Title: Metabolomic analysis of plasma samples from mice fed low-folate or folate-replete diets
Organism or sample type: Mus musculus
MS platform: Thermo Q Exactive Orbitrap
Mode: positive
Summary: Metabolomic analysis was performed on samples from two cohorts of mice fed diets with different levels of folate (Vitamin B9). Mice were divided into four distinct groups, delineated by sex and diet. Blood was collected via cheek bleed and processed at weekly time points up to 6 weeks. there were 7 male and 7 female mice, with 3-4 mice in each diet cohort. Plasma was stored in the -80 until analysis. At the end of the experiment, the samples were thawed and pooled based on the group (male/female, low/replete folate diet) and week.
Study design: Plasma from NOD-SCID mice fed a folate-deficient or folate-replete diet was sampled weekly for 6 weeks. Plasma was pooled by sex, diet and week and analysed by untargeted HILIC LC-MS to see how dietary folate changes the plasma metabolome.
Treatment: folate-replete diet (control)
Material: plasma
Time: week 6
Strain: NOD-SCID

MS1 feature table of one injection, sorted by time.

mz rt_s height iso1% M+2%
87.063 218 8.3e4 - -
414.141 220 8.0e5 - -
160.097 220 3.1e5 - -
92.676 220 9.3e4 - -
934.461 220 8.8e4 - -
237.106 220 8.6e4 - -
195.138 220 8.5e4 - -
171.117 220 8.4e4 - -
214.107 220 7.6e4 - -
151.061 221 2.0e5 - -
84.508 221 2.0e5 - -
267.170 221 1.4e5 - -
250.988 221 1.1e5 - -
616.176 221 8.4e4 - -
245.149 222 1.3e5 - -
89.618 222 1.1e5 - -
841.400 222 1.1e5 - -
185.027 222 8.2e4 - -
170.081 222 7.7e4 - -
92.639 223 1.3e5 - -
187.108 223 9.2e4 - -
141.066 223 8.2e4 - -
251.160 224 8.5e4 - -
452.108 224 7.8e4 - -
186.113 224 7.6e4 - -
151.061 226 3.3e5 - -
212.106 226 3.2e5 - -
92.602 226 9.4e4 - -
226.107 226 9.2e4 - -
212.012 227 1.7e5 - -
396.916 227 9.6e4 - -
193.095 227 8.8e4 - -
243.149 227 8.5e4 - -
150.113 228 9.6e5 7 -
118.123 228 5.8e5 - -
452.737 228 4.4e5 - -
353.207 228 1.4e5 - -
87.175 228 1.0e5 - -
212.077 228 8.6e4 - -
87.062 228 7.9e4 - -
